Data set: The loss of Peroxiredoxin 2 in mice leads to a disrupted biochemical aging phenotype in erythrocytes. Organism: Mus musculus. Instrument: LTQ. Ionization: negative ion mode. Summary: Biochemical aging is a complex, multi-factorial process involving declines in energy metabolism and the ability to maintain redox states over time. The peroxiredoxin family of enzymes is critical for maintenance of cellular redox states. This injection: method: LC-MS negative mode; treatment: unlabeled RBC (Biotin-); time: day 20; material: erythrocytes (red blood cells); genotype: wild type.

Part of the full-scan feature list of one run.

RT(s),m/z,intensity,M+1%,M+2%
334,478.4,7.2e3,-,-
334,413.4,7.2e3,-,-
334,217.1,6.1e3,-,-
334,436.4,5.3e3,-,-
334,636.5,4.6e3,-,-
334,643.4,4.3e3,-,-
334,374.3,1.1e4,-,-
334,667.3,8.8e3,-,-
334,361.5,8.1e3,-,-
334,479.4,6.5e3,-,-
334,881.0,5.1e3,-,-
334,736.6,4.5e3,-,-
335,450.4,1.2e4,-,-
335,773.5,1.0e4,-,-
335,442.4,9.8e3,-,-
335,618.7,8.4e3,-,-
335,804.1,8.0e3,-,-
335,566.6,7.3e3,53,-
335,861.8,6.9e3,-,-
335,903.6,6.2e3,-,-
335,719.6,1.3e4,-,-
335,882.1,1.2e4,-,-
335,280.3,1.2e4,-,-
335,296.4,1.0e4,-,-
335,709.4,8.1e3,-,-
335,606.5,7.7e3,-,-
335,884.2,7.6e3,-,-
335,449.4,7.0e3,-,-
335,746.7,6.9e3,-,-
335,154.2,6.0e3,-,-
335,472.5,4.5e3,-,-
335,599.4,1.6e4,-,-
335,821.1,1.5e4,-,-
335,357.3,1.3e4,-,-
335,377.6,9.6e3,-,-
335,138.2,9.4e3,-,-
335,111.1,7.9e3,-,-
335,437.4,6.5e3,-,-
335,676.6,4.8e3,-,-
335,512.2,4.3e3,-,-
